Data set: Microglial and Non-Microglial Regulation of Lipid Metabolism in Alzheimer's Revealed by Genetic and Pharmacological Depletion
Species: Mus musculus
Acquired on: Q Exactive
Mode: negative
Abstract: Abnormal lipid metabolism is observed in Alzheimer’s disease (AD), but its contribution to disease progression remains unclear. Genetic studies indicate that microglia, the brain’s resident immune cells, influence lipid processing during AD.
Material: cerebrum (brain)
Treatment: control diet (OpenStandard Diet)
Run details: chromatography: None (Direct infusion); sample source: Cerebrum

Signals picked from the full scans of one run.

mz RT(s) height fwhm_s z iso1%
716.520 45 1.8e4 11 - -
860.524 45 1.8e4 14 - -
976.927 45 1.7e4 6 - -
597.472 45 1.7e4 8 - -
699.477 45 1.7e4 5 - -
554.485 45 1.6e4 16 - -
649.406 45 1.5e4 20 - -
804.952 45 1.5e4 15 - -
671.596 45 1.5e4 8 - -
589.409 45 1.4e4 14 - -
710.372 46 2.9e4 24 - -
607.359 46 2.0e4 11 - -
779.711 46 1.9e4 10 - -
591.461 46 1.6e4 5 - -
768.528 46 1.6e4 6 - -
567.497 46 2.2e4 12 - -
700.483 46 2.0e4 3 - -
826.567 46 1.9e4 18 - -
585.507 46 1.7e4 11 - -
765.523 46 1.3e4 4 - -
796.483 47 3.3e4 13 2 87
635.596 47 2.2e4 3 - -
575.466 47 2.0e4 8 - -
742.938 47 1.7e4 12 - -
801.403 47 1.5e4 6 - -
671.559 48 1.5e4 3 - -
792.542 48 2.3e4 4 - -
592.947 48 2.1e4 12 - -
579.533 48 1.3e4 3 - -
657.483 49 1.2e4 4 - -
988.841 49 1.4e4 9 - -
565.409 50 1.5e4 15 - -
651.554 50 1.6e4 10 - -
613.539 50 1.4e4 12 - -
573.450 50 1.2e4 6 - -
641.534 51 1.8e4 10 - -
581.273 51 1.5e4 3 - -
766.698 51 1.2e4 3 - -
739.169 51 1.2e4 6 - -
642.944 51 2.0e4 9 - -
842.931 52 1.8e4 14 - -
785.991 52 1.9e4 4 - -
744.951 52 1.2e4 3 - -
780.527 53 3.2e4 4 - -
776.553 53 2.6e4 5 - -
727.545 53 2.3e4 5 - -
555.524 53 2.0e4 6 - -
893.619 53 2.0e4 4 - -
660.386 53 1.9e4 7 - -
860.541 53 1.6e4 11 - -
736.438 53 1.5e4 10 - -
817.500 53 1.4e4 7 - -
968.940 53 1.2e4 4 - -
917.486 53 1.2e4 5 - -
748.035 53 2.6e4 14 - -
633.331 53 2.0e4 7 1 64
711.435 53 2.0e4 9 - -
778.573 53 1.9e4 6 - -
826.567 53 1.8e4 8 - -
761.737 53 1.5e4 5 - -
747.495 53 1.4e4 5 - -
584.415 53 1.3e4 5 - -
553.278 54 1.4e4 9 - -
686.855 54 1.8e4 23 - -
768.955 54 1.3e4 3 - -
559.361 55 1.8e4 6 - -
557.308 55 1.5e4 10 - -
782.495 57 3.1e4 14 - -
716.521 57 3.0e4 5 - -
749.527 57 2.8e4 6 - -
884.608 57 2.8e4 9 - -
892.642 57 2.4e4 7 - -
818.579 57 2.0e4 3 - -
721.962 57 1.8e4 12 - -
686.518 57 1.2e4 4 - -
746.468 57 3.4e4 5 2 105
559.951 57 3.1e4 16 - -
555.388 57 3.1e4 3 - -
692.941 57 2.8e4 5 - -
647.463 57 2.7e4 4 - -
794.567 57 2.6e4 7 - -
770.425 57 2.6e4 14 - -
834.580 57 2.3e4 9 - -
907.531 57 2.2e4 6 - -
880.505 57 2.2e4 8 - -
575.466 57 2.1e4 7 - -
782.432 57 2.1e4 3 - -
796.511 57 1.9e4 4 - -
563.502 57 1.9e4 9 - -
841.566 57 1.9e4 4 - -
583.419 57 1.9e4 4 - -
597.472 57 1.7e4 7 - -
675.484 57 1.7e4 9 - -
585.507 57 1.7e4 3 - -
683.499 57 1.6e4 4 - -
654.288 57 1.6e4 5 - -
789.475 57 1.5e4 5 - -
954.838 57 1.3e4 5 - -
594.961 58 3.3e4 7 - -
904.945 58 1.8e4 4 - -
938.830 58 1.7e4 13 - -
902.636 58 1.3e4 4 - -
838.539 59 2.9e4 6 - -
711.366 59 1.7e4 9 - -
694.356 59 1.5e4 15 - -
739.379 59 2.2e4 28 - -
623.523 59 2.1e4 6 - -
783.498 59 2.1e4 5 - -
610.280 59 1.8e4 8 - -
720.516 59 1.6e4 8 - -
556.500 59 1.6e4 12 - -
834.567 60 3.3e4 6 - -
758.970 60 3.0e4 5 - -
975.781 60 2.9e4 9 - -
774.998 60 2.9e4 6 - -
746.486 60 2.8e4 5 - -
668.589 60 2.6e4 7 - -
558.459 60 2.3e4 6 - -
749.527 60 2.3e4 9 - -
893.618 60 2.2e4 4 - -
663.627 60 2.2e4 7 - -
579.533 60 2.2e4 4 - -
553.445 60 2.1e4 18 - -
752.846 60 2.1e4 17 - -
803.561 60 2.0e4 4 - -
564.341 60 2.0e4 3 - -
671.596 60 2.0e4 5 - -
554.485 60 2.0e4 6 - -
623.295 60 1.9e4 12 - -
792.935 60 1.9e4 16 - -
571.455 60 1.8e4 5 - -
711.436 60 1.7e4 6 - -
777.768 60 1.7e4 6 - -
565.409 60 1.5e4 5 - -
634.335 60 1.4e4 4 - -
694.954 60 2.2e4 13 - -
796.986 60 2.1e4 5 - -
768.528 60 1.6e4 12 - -
795.548 61 2.4e4 7 - -
609.948 61 2.4e4 9 - -
941.802 61 2.3e4 5 - -
795.441 61 2.0e4 3 - -
704.404 61 1.6e4 5 - -
817.500 61 1.5e4 3 - -
603.249 61 1.3e4 4 - -
589.409 61 1.2e4 7 - -
968.941 61 1.2e4 6 - -
725.627 62 1.9e4 9 - -
845.607 62 1.7e4 6 - -
690.943 62 1.5e4 5 - -
830.589 62 1.3e4 4 - -
729.541 62 1.2e4 4 - -
747.496 63 1.4e4 4 - -
710.949 63 1.4e4 5 - -
609.507 64 1.3e4 8 - -
660.386 64 1.2e4 4 - -
633.331 65 1.7e4 4 - -
678.646 65 1.5e4 3 - -
781.531 67 2.0e4 3 - -
842.503 67 1.8e4 4 - -
846.525 67 1.4e4 3 - -
725.936 67 1.3e4 4 - -
876.934 67 1.8e4 5 - -
711.435 67 1.5e4 7 - -
904.945 67 1.4e4 4 - -
571.434 68 3.2e4 6 - -
801.403 68 2.9e4 9 - -
585.377 68 2.6e4 10 - -
585.508 68 2.6e4 6 - -
559.361 68 2.3e4 3 - -
829.550 68 2.1e4 13 - -
973.548 68 2.0e4 12 - -
690.943 68 1.7e4 4 - -
913.528 68 1.6e4 5 - -
591.460 68 1.3e4 6 - -
928.698 68 3.1e4 4 - -
551.502 68 2.7e4 14 - -
674.395 68 2.6e4 4 - -
782.432 68 2.6e4 4 - -
573.413 68 2.5e4 5 - -
911.558 68 2.5e4 11 - -
613.539 68 2.5e4 6 - -
569.455 68 2.4e4 6 - -
774.526 68 2.4e4 3 - -
581.476 68 2.3e4 13 - -
830.589 68 2.3e4 4 - -
577.372 68 2.2e4 6 - -
696.620 68 2.2e4 14 - -
697.596 68 2.2e4 8 - -
892.641 68 2.2e4 3 - -
557.309 68 2.2e4 4 - -
587.345 68 2.0e4 9 - -
644.385 68 1.9e4 8 - -
793.725 68 1.9e4 4 - -
635.596 68 1.9e4 11 - -
651.555 68 1.8e4 6 - -
577.481 68 1.8e4 8 - -
690.386 68 1.7e4 6 - -
942.925 68 1.7e4 15 - -
733.413 68 1.5e4 6 - -
